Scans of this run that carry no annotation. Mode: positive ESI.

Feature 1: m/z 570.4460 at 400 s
# mass, Int.
117.0903, 32
127.1503, 40
133.0852, 130
161.1162, 30
177.1115, 131
183.2086, 35
221.1367, 66
265.1619, 54
271.2608, 67
315.2908, 113
327.1992, 47
371.2261, 349
372.2311, 78
373.2241, 40
465.3760, 32
510.4121, 31
553.4293, 1000
554.4326, 441
555.4332, 86

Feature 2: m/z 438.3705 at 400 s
# mass, Int.
133.0856, 229
155.0980, 58
177.1120, 103
195.1217, 31
221.1389, 62
227.2320, 33
239.1480, 602
240.1503, 82
271.2625, 39
417.2362, 30
421.3513, 1000
422.3540, 237

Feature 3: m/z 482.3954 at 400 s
# mass, Int.
133.0851, 196
177.1127, 119
221.1387, 35
265.1633, 44
271.2624, 89
283.1738, 365
284.1770, 70
315.2909, 34
465.3769, 1000
466.3802, 237
467.3858, 51

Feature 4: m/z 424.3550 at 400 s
# mass, Int.
133.0851, 228
134.0874, 49
151.0949, 52
169.1969, 49
177.1105, 102
202.1303, 43
213.2213, 92
221.1370, 77
239.1479, 446
240.1532, 156
257.2460, 76
293.1100, 38
301.2710, 47
306.1802, 37
309.1960, 77
377.3162, 52
385.1615, 39
407.3354, 1000
408.3379, 242
409.3430, 62
421.3516, 47
422.3562, 110

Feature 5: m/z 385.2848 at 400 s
# mass, Int.
118.9991, 547
133.0837, 717
135.1130, 679
139.0538, 453
141.1639, 566
145.0208, 773
147.0548, 566
175.0313, 471
177.1058, 943
189.1319, 509
190.1148, 471
193.1256, 491
202.1699, 491
207.0499, 566
283.1822, 471
324.1952, 528
351.2836, 679
377.2505, 471
379.9895, 547
382.2637, 1000
383.2691, 981
383.3365, 471

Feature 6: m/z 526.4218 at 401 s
# mass, Int.
133.0851, 172
177.1102, 108
183.2081, 56
221.1368, 80
239.1460, 33
271.2622, 58
283.1738, 36
315.2880, 151
316.2926, 32
327.2001, 373
328.2023, 93
329.2002, 32
509.4038, 1000
510.4064, 230
511.4120, 41

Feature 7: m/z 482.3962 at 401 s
# mass, Int.
113.1311, 33
133.0846, 159
155.0971, 34
177.1113, 136
183.2092, 58
271.2607, 53
272.2642, 36
283.1747, 569
284.1761, 107
315.2871, 52
465.3776, 1000
466.3804, 298
467.3825, 50

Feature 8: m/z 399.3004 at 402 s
# mass, Int.
105.0340, 674
107.0856, 118
111.0439, 304
119.0838, 86
123.0426, 93
128.0838, 179
129.0551, 288
144.0848, 80
177.0907, 1000
177.1317, 102
178.0936, 252
195.1673, 99
197.1275, 80
201.1116, 860
202.1125, 214
228.1348, 642
255.1563, 141
273.1692, 470
274.1717, 169
328.1784, 141
383.1158, 86
397.2959, 182

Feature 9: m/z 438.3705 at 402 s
# mass, Int.
113.1293, 53
133.0850, 216
141.1632, 34
149.1380, 40
151.0939, 50
177.1115, 211
183.2084, 49
195.1222, 63
221.1368, 37
227.2312, 47
239.1480, 1000
240.1505, 128
271.2598, 38
272.2560, 37
333.2958, 37
340.2011, 37
406.2602, 65
420.4222, 35
421.3523, 981
422.3537, 356

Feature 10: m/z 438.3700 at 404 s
# mass, Int.
113.1294, 30
133.0853, 293
177.1105, 128
183.2117, 71
195.1210, 33
199.1219, 35
221.1341, 65
239.1486, 979
240.1525, 134
271.2624, 46
315.2893, 45
421.3503, 1000
422.3553, 332
423.3585, 61
438.3763, 59

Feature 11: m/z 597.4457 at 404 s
# mass, Int.
113.1308, 126
117.0887, 256
127.1464, 116
133.0857, 1000
134.0896, 138
177.1109, 389
183.2102, 369
221.1369, 697
227.2365, 135
265.1607, 305
271.2602, 310
272.2623, 128
283.1726, 126
309.1888, 145
315.2881, 471
371.2243, 214
391.2953, 133
397.2531, 121
409.3121, 153
415.2533, 1000
416.2558, 128
595.4257, 209

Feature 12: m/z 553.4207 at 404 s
# mass, Int.
113.1323, 53
117.0906, 84
127.1461, 87
133.0856, 1000
134.0884, 72
177.1123, 626
178.1148, 153
183.2105, 251
184.2132, 67
221.1374, 233
227.2377, 105
239.1474, 57
265.1623, 175
271.2617, 166
283.1747, 93
315.2869, 263
327.1977, 100
353.2151, 84
371.2253, 741
372.2280, 231
465.3795, 74
553.4286, 742

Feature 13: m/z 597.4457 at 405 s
# mass, Int.
131.0672, 112
133.0856, 1000
134.0858, 125
175.0954, 102
177.1108, 600
183.2086, 298
221.1380, 788
265.1636, 375
271.2596, 151
283.2619, 138
309.1891, 107
315.2896, 288
316.2926, 110
327.2004, 209
328.2055, 97
371.2273, 347
409.3064, 191
415.2518, 964
416.2538, 163
465.3793, 140
509.4038, 97
595.4326, 212

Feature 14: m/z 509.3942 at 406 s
# mass, Int.
113.1304, 58
127.1494, 81
133.0853, 1000
134.0890, 64
177.1124, 513
178.1137, 81
183.2093, 144
195.1171, 66
221.1385, 162
222.1407, 81
227.2393, 105
239.1487, 148
265.1634, 116
271.2612, 124
283.1747, 156
309.1880, 81
315.2903, 104
327.1999, 861
328.2043, 130
329.2033, 66
377.3238, 60
465.3690, 61

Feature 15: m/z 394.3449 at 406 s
# mass, Int.
127.1477, 54
133.0858, 233
177.1112, 61
195.1224, 1000
196.1263, 54
197.1278, 32
377.3258, 546
378.3298, 133
379.3351, 33

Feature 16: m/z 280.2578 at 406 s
# mass, Int.
95.0850, 342
107.0844, 154
109.1007, 382
114.0910, 234
121.1003, 209
128.1079, 188
133.1002, 320
135.1167, 166
137.0946, 194
137.1334, 231
147.1173, 329
149.0239, 308
149.1303, 231
151.1109, 188
165.1284, 240
179.1452, 197
193.1578, 240
245.2239, 941
246.2288, 163
263.2359, 1000
264.2408, 302
280.2614, 603

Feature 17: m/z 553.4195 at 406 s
# mass, Int.
111.1162, 81
117.0897, 79
133.0855, 855
135.0969, 72
143.1070, 104
161.1108, 125
177.1115, 538
178.1143, 183
183.2097, 236
221.1383, 160
239.1488, 94
265.1631, 134
271.2619, 151
272.2650, 79
283.1720, 172
309.1895, 106
315.2882, 168
327.1971, 104
353.2153, 145
371.2262, 1000
372.2297, 128
509.4066, 202

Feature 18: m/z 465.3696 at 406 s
# mass, Int.
127.1486, 47
133.0852, 739
141.1633, 91
151.0956, 42
177.1119, 494
183.2092, 125
195.1191, 107
196.1193, 68
221.1393, 61
221.1692, 49
227.2370, 85
239.1500, 77
271.2631, 82
283.1721, 1000
284.1769, 263
285.1836, 55
315.2863, 50
336.1694, 42
362.7194, 70
377.3275, 45
433.3615, 42
465.3763, 560

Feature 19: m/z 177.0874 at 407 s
# mass, Int.
105.0116, 22
105.0332, 620
106.0363, 94
123.0431, 223
124.0456, 39
159.0757, 19
177.0903, 1000

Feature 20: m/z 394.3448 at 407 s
# mass, Int.
133.0851, 193
151.0956, 38
177.1116, 100
183.2090, 35
195.1224, 1000
196.1261, 151
377.3247, 777
378.3295, 190
379.3293, 58

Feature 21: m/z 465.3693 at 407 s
# mass, Int.
99.1171, 38
113.1302, 84
127.1475, 87
133.0850, 499
134.0891, 88
151.0956, 89
152.0732, 38
177.1105, 326
183.2104, 107
184.2166, 71
195.1227, 121
221.1341, 55
227.2318, 76
239.1481, 124
271.2620, 80
283.1738, 1000
284.1762, 126
285.1756, 54
315.2890, 58
377.3279, 50
378.3392, 45
399.3189, 49

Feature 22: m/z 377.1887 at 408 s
# mass, Int.
105.0329, 280
107.0689, 47
111.0432, 48
113.1338, 40
123.0428, 98
127.1456, 35
129.0545, 65
133.0853, 386
141.1629, 32
151.0966, 60
177.0901, 804
178.0921, 93
183.1010, 66
183.2134, 32
195.1218, 1000
196.1233, 132
197.1296, 31
201.1107, 99
255.1599, 47

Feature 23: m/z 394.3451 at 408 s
# mass, Int.
133.0851, 102
151.0956, 35
177.1109, 76
183.2091, 41
195.1223, 1000
196.1262, 98
377.3255, 747
378.3283, 138

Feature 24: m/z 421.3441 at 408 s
# mass, Int.
99.1230, 51
105.0625, 34
117.0917, 38
125.1026, 42
125.1278, 36
127.1463, 54
133.0855, 565
134.0878, 121
151.0946, 105
177.1115, 284
183.2122, 121
184.2154, 34
191.1442, 34
195.1233, 39
196.1239, 57
221.1369, 50
239.1484, 1000
240.1513, 222
241.1535, 38
263.1343, 35
271.2633, 44
377.3246, 46

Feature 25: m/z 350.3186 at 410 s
# mass, Int.
113.1329, 40
119.0837, 48
133.0849, 162
151.0960, 1000
152.1006, 85
183.2096, 77
205.1262, 35
208.1385, 30
271.2661, 64
333.2984, 261
334.3015, 68

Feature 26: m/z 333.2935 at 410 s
# mass, Int.
105.0322, 377
107.0709, 62
111.1203, 69
133.0866, 271
134.0842, 78
149.0596, 1000
150.0621, 131
151.0953, 623
153.0996, 69
178.9857, 69
181.1145, 65
184.2100, 59
208.1385, 62
218.0314, 59
223.0654, 87
254.9968, 62
255.0444, 62
280.1984, 72
289.6991, 78
298.7119, 62
329.1346, 59
333.2905, 59

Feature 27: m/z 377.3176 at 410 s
# mass, Int.
91.0520, 57
111.1140, 60
113.1308, 98
131.0831, 57
132.9906, 55
133.0853, 688
134.0885, 57
135.0946, 100
135.9624, 55
141.1600, 55
151.0936, 186
162.0660, 62
177.1110, 119
179.0894, 60
183.2110, 74
184.2154, 88
195.1223, 1000
196.1263, 174
201.1168, 60
201.1676, 57
342.1888, 79
357.2683, 57

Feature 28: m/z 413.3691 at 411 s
# mass, Int.
95.0844, 101
105.0690, 76
115.0547, 94
119.0848, 114
135.1150, 76
143.0869, 73
145.1002, 105
147.1164, 115
159.1136, 139
173.1305, 78
177.0879, 165
177.1260, 63
213.1606, 70
219.1726, 94
241.1964, 88
255.2075, 98
256.2189, 66
259.2053, 64
261.2593, 68
395.3650, 1000
396.3699, 381
397.3745, 79

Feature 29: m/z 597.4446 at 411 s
# mass, Int.
133.0858, 689
175.0984, 152
177.0862, 106
177.1113, 778
178.1105, 146
183.2079, 199
184.2143, 149
221.1363, 371
227.2344, 119
239.1440, 126
271.2620, 172
283.1722, 166
311.2083, 126
315.2898, 348
316.2868, 192
327.1958, 106
371.2229, 149
415.2498, 1000
416.2548, 109
417.2563, 142
553.4367, 156
595.2468, 116

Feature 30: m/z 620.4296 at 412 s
# mass, Int.
133.0810, 803
149.0594, 696
163.0752, 768
177.1123, 482
221.1158, 643
229.9170, 464
311.3002, 482
318.1189, 607
318.2080, 464
318.7062, 500
337.1077, 589
337.8444, 446
338.1075, 696
381.2579, 536
416.2659, 696
442.3363, 553
601.4651, 482
616.4944, 661
617.2885, 571
617.3975, 571
617.4870, 1000
618.4964, 500

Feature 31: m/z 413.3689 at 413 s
# mass, Int.
105.0324, 304
109.0676, 129
109.1008, 175
121.1012, 166
125.1292, 143
145.1004, 180
149.1306, 184
159.1153, 157
177.0900, 691
187.1496, 281
201.1666, 180
213.1660, 143
227.1805, 129
235.2400, 129
255.2097, 277
273.2184, 147
299.2826, 244
323.1922, 161
395.3650, 1000
396.3589, 240
411.3155, 134
411.3581, 189

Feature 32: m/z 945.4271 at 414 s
# mass, Int.
101.0603, 222
105.0312, 310
107.0835, 222
111.0440, 524
177.0896, 992
201.1124, 564
255.1542, 230
345.1279, 238
369.1441, 262
377.1907, 238
399.1734, 270
423.1908, 429
441.2065, 254
545.2302, 1000
569.2505, 326
570.2590, 405
599.2781, 532
623.2963, 588
745.3342, 318
800.3922, 238
941.4902, 429
942.4902, 508

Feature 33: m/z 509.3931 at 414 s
# mass, Int.
127.1501, 128
133.0858, 766
177.0908, 131
177.1116, 541
178.1170, 162
183.2083, 322
195.1194, 88
221.1391, 238
227.2349, 103
239.1456, 172
265.1635, 156
283.1732, 225
293.2088, 106
295.2209, 116
315.2881, 100
327.1997, 1000
328.2052, 213
329.2016, 134
375.3339, 91
421.3531, 112
471.3366, 100
507.3243, 153

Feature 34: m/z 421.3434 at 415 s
# mass, Int.
123.0409, 60
125.1271, 40
127.1456, 69
128.9838, 37
133.0852, 603
134.0918, 99
151.0957, 163
168.9925, 35
177.0894, 85
177.1127, 209
178.0932, 57
183.2082, 112
218.2135, 40
221.1417, 80
239.1485, 1000
240.1525, 133
249.1838, 37
270.1531, 38
271.2660, 57
281.0540, 115
315.2849, 53
406.3475, 44

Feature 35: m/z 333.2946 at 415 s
# mass, Int.
89.0616, 80
105.0324, 116
107.0424, 60
107.0712, 77
107.0856, 60
127.1464, 111
133.0848, 202
139.1453, 62
149.0593, 1000
149.0943, 65
150.0602, 74
151.0957, 639
152.1001, 65
193.0538, 68
207.1816, 82
245.1877, 68
252.1413, 62
292.3584, 82
295.0467, 99
300.6739, 80
321.1868, 68
333.2994, 74

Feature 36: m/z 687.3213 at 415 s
# mass, Int.
105.0319, 352
133.0870, 336
177.0907, 541
178.1011, 221
205.0523, 230
255.2280, 1000
256.2339, 361
265.1654, 238
271.2590, 279
307.1831, 352
309.1804, 385
315.2929, 320
355.2769, 762
365.1337, 467
401.2228, 238
415.2405, 508
467.3536, 230
481.3448, 262
500.3362, 230
503.3059, 279
685.4156, 254
685.5120, 393

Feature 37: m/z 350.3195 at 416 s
# mass, Int.
133.0854, 104
151.0961, 1000
152.0989, 75
333.2975, 194

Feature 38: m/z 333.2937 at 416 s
# mass, Int.
99.1150, 67
105.0330, 223
107.0702, 88
114.1311, 60
119.0816, 101
133.0856, 98
134.1011, 60
141.1576, 52
149.0585, 1000
150.0621, 106
151.0949, 819
152.1003, 54
163.0749, 91
183.2156, 62
195.0006, 52
227.2419, 65
231.1729, 65
268.1470, 54
273.2104, 49
290.0410, 52
298.2242, 62
311.1226, 52

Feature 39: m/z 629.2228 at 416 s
# mass, Int.
105.0326, 269
106.0360, 306
137.1333, 352
157.1033, 389
163.0758, 833
164.0784, 417
165.0799, 287
235.7905, 259
261.1091, 1000
280.1584, 259
311.2906, 361
407.2793, 306
428.3606, 611
445.3697, 593
446.3727, 426
447.3750, 278
449.1556, 278
464.3154, 269
468.4075, 370
595.4313, 287
611.4495, 296
627.4218, 324

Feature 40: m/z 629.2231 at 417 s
# mass, Int.
105.0341, 528
106.0381, 326
133.0840, 461
147.1199, 528
155.0963, 360
163.0746, 1000
164.0783, 910
177.1140, 461
183.1000, 449
221.1396, 393
235.1591, 371
243.1446, 315
261.1065, 629
325.1991, 697
337.1070, 798
338.1046, 562
409.1256, 494
427.3568, 405
446.3722, 416
468.3978, 326
529.2668, 371
606.2906, 315

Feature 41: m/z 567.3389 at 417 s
# mass, Int.
115.1103, 165
117.0962, 110
133.0827, 469
141.1624, 88
177.1117, 143
183.2043, 150
184.2155, 99
195.1253, 92
221.1402, 158
255.1938, 191
256.1634, 88
265.1657, 227
271.0689, 99
274.2138, 88
301.2637, 92
353.2103, 114
365.1332, 92
371.2282, 938
372.2344, 147
498.4125, 110
553.4285, 1000
554.4370, 264

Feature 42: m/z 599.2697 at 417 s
# mass, Int.
105.0342, 238
107.0861, 247
141.1624, 238
177.1138, 475
183.2087, 287
188.1026, 257
189.1047, 267
221.1395, 594
238.0828, 267
239.2377, 287
245.2344, 267
255.2317, 287
256.2343, 347
283.2642, 307
287.2039, 257
325.2007, 267
399.2292, 247
415.2466, 713
416.2591, 257
581.4354, 267
597.3344, 327
597.4545, 1000

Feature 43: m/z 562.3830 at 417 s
# mass, Int.
101.0587, 124
111.0442, 409
129.0541, 146
130.0563, 114
201.1146, 257
255.1945, 343
273.2058, 232
274.2090, 105
311.1444, 143
327.2505, 594
328.2523, 146
329.1582, 295
330.1600, 102
345.2644, 254
365.1885, 156
401.2176, 317
455.3021, 149
473.3103, 1000
474.3091, 225
527.3498, 121
545.3616, 102
546.3694, 108

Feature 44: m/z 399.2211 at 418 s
# mass, Int.
105.0324, 562
107.0856, 53
123.0423, 58
124.0464, 64
145.0989, 56
163.0674, 66
177.0903, 1000
178.0932, 170
179.0896, 66
192.0938, 56
199.1257, 72
205.0296, 101
220.1326, 66
237.1879, 58
238.9825, 56
295.0775, 58
333.1761, 58
363.2914, 66
365.2950, 56
381.3280, 58
397.2902, 96
397.3369, 135

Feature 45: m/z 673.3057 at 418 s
# mass, Int.
95.0874, 165
102.0662, 318
105.0327, 290
129.0900, 244
133.0862, 295
146.0921, 182
149.0588, 193
163.0766, 375
167.0983, 176
177.0900, 522
178.0959, 222
213.1129, 426
215.1815, 165
267.2689, 170
285.1457, 182
291.1664, 165
311.2526, 216
311.2940, 1000
313.3044, 233
349.1590, 222
350.1711, 176
671.5190, 176

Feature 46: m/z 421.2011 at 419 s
# mass, Int.
105.0345, 807
149.0239, 155
149.1332, 161
177.0892, 284
218.0785, 181
221.2343, 161
229.2124, 239
239.1449, 1000
240.1512, 323
251.0515, 252
255.1380, 213
266.1942, 194
268.2156, 155
275.2025, 271
281.0527, 387
282.0573, 226
307.1553, 168
371.4385, 181
375.2885, 181
380.2960, 161
388.3326, 161
401.2299, 194

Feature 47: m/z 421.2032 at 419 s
# mass, Int.
105.0339, 152
123.0430, 55
125.0559, 53
127.0739, 60
133.0848, 175
178.1170, 53
195.1284, 62
203.1748, 62
219.1661, 92
221.1374, 57
239.1487, 356
255.1588, 55
281.0536, 177
303.1809, 62
324.7204, 55
365.1240, 55
371.3043, 60
375.2851, 83
380.2997, 53
390.3293, 55
419.2723, 85
421.2090, 1000

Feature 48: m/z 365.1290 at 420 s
# mass, Int.
110.0604, 227
127.1120, 264
128.1160, 227
151.0951, 255
157.1034, 227
160.9947, 227
163.0725, 364
165.0829, 373
165.1278, 291
189.0992, 236
201.1479, 1000
203.1493, 409
243.0944, 437
250.0888, 327
251.0438, 409
252.0450, 236
303.1716, 373
325.1962, 327
327.2479, 473
328.2533, 727
342.2111, 273
348.3262, 264

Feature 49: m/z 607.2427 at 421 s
# mass, Int.
91.0548, 36
105.0331, 410
106.0404, 50
149.0225, 45
163.0740, 1000
164.0782, 134
165.0831, 53
207.7888, 36
215.0066, 35
221.0835, 36
221.1168, 136
235.1226, 36
263.1376, 36
265.1429, 35
283.0981, 45
369.1381, 46
393.3517, 35
427.1780, 77
427.3491, 47
428.1664, 40
445.3672, 137
531.3940, 39

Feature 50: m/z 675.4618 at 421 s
# mass, Int.
135.0830, 79
144.0768, 82
163.0762, 79
227.1263, 107
245.1364, 116
253.2190, 116
278.0959, 88
313.2375, 107
337.1026, 503
360.1878, 101
365.1346, 1000
366.1369, 216
369.2232, 79
483.3919, 82
511.3586, 104
640.4276, 94
656.3759, 85
657.4464, 128
672.4312, 94
673.4183, 98
673.4562, 177
675.4696, 390

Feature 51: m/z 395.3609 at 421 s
# mass, Int.
105.0704, 57
107.0852, 36
131.0873, 51
133.0856, 226
145.1001, 122
151.0955, 51
157.1018, 61
159.1149, 63
161.1280, 36
173.1348, 40
177.1108, 84
195.1218, 1000
196.1267, 119
201.1636, 50
213.1635, 49
227.1783, 42
255.2092, 54
275.2738, 45
377.3245, 386
378.3266, 132
393.3525, 55
395.3652, 839

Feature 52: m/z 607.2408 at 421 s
# mass, Int.
105.0326, 410
109.1051, 58
143.0870, 58
149.0263, 56
163.0747, 1000
164.0785, 236
211.1484, 81
221.1170, 191
261.1097, 62
267.1596, 67
273.1634, 81
366.1385, 58
395.3642, 259
427.1720, 122
445.3675, 94
447.3768, 66
502.8167, 94
510.4030, 81
526.4323, 114
600.9235, 105
601.4220, 118
605.4420, 75

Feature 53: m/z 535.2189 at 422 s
# mass, Int.
91.0540, 190
105.0340, 207
109.0968, 207
119.0493, 379
119.0816, 198
127.0582, 207
133.0951, 207
141.1223, 224
144.0876, 190
145.1037, 207
177.0969, 216
178.0852, 198
269.2454, 233
296.2295, 224
310.2046, 233
408.1329, 198
497.3478, 276
499.3672, 267
532.3468, 276
533.2781, 1000
533.3244, 354
533.3670, 285

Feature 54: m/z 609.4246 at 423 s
# mass, Int.
105.0330, 152
119.0851, 102
124.0805, 109
133.0855, 251
145.1003, 97
159.1142, 116
163.0740, 1000
164.0776, 156
221.1171, 325
222.1186, 130
265.1692, 116
311.2517, 152
311.2959, 197
333.1863, 97
395.3670, 723
396.3665, 332
411.3636, 121
447.3803, 145
531.3839, 199
600.9207, 116
601.4305, 183
601.9264, 159

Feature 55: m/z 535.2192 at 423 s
# mass, Int.
93.0741, 659
107.0794, 512
155.1087, 610
177.0954, 707
209.1035, 707
221.0746, 585
229.1402, 561
236.0625, 561
245.1348, 610
263.1989, 512
275.1976, 780
295.6800, 707
334.2257, 659
392.2013, 659
413.0802, 585
442.3141, 585
495.3253, 634
497.3967, 537
499.3763, 610
532.3776, 634
533.3476, 1000
533.3823, 683

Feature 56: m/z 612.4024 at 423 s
# mass, Int.
124.0819, 118
133.0853, 98
147.1151, 174
166.0868, 94
177.1101, 139
221.1368, 124
311.2953, 198
325.2009, 137
333.1862, 94
377.2096, 96
395.3657, 1000
396.3683, 333
413.2863, 107
447.3762, 96
531.3859, 423
532.3914, 183
601.4242, 268
601.9252, 113
603.4007, 120
609.4382, 856
609.9352, 708
610.4420, 364

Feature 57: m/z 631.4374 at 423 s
# mass, Int.
189.0105, 32
261.1086, 305
262.1129, 64
287.0866, 31
409.1246, 306
410.1286, 110
507.1973, 109
508.2008, 60
629.2346, 1000

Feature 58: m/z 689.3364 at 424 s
# mass, Int.
105.0329, 141
124.0820, 135
133.0844, 297
166.0873, 156
168.1011, 156
177.0892, 151
177.1124, 318
190.1190, 245
221.1360, 312
227.1253, 229
311.2948, 1000
312.2968, 208
365.1311, 276
371.3083, 193
377.1980, 172
395.3656, 161
405.2503, 146
468.3559, 146
501.5602, 146
522.0968, 151
668.4437, 161
685.3947, 146

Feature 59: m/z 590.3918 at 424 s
# mass, Int.
151.0917, 95
177.1126, 88
221.1405, 110
243.1436, 124
311.2566, 95
311.2927, 119
327.7622, 73
333.1876, 78
337.1044, 122
365.1341, 78
377.2004, 173
411.3578, 207
412.3649, 85
429.3769, 105
571.3009, 90
578.9127, 124
579.4117, 107
581.8904, 139
587.4236, 846
587.9257, 1000
588.3662, 85
588.4276, 507

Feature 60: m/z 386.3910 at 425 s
# mass, Int.
109.1009, 56
111.1147, 61
113.0590, 70
129.0538, 49
153.0948, 58
204.0543, 77
241.2191, 61
269.2129, 49
273.1515, 61
283.1549, 63
285.2598, 56
339.3776, 51
343.1811, 65
346.2206, 61
350.3831, 110
351.3745, 54
355.7145, 58
368.3866, 790
369.3914, 203
369.4486, 61
384.3245, 51
386.3965, 1000

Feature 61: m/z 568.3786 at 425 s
# mass, Int.
133.0851, 122
161.1133, 47
177.1130, 77
274.1678, 48
285.2769, 77
309.1830, 50
335.1959, 51
353.2141, 52
437.2233, 45
459.2859, 54
461.3430, 45
556.8977, 214
557.3964, 311
557.5355, 48
557.9017, 67
559.3717, 157
559.8724, 96
560.3777, 55
561.3633, 58
565.4108, 803
565.9111, 1000
566.4121, 551

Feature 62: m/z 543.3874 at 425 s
# mass, Int.
133.0857, 264
134.0866, 65
177.1132, 153
221.1367, 68
259.1665, 68
273.1706, 65
274.1743, 99
285.2799, 81
333.1866, 81
378.2167, 72
436.7733, 68
443.2979, 74
501.3549, 104
525.3567, 72
534.8870, 1000
535.3834, 482
535.8834, 275
537.3609, 466
537.8578, 155
540.3713, 65
541.3094, 72
541.4035, 77

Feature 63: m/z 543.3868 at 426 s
# mass, Int.
102.0668, 118
124.0799, 74
133.0852, 253
177.1116, 105
221.1413, 66
265.1617, 59
309.1844, 59
333.1892, 87
349.7703, 65
436.7711, 98
439.2510, 64
525.3752, 83
526.3712, 85
534.8850, 1000
535.3855, 746
535.8854, 339
536.3898, 85
537.3618, 422
537.8635, 187
538.3616, 72
541.3870, 70
541.4543, 69

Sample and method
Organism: Homo sapiens
Mass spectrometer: maXis
This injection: material: skin swab
Study: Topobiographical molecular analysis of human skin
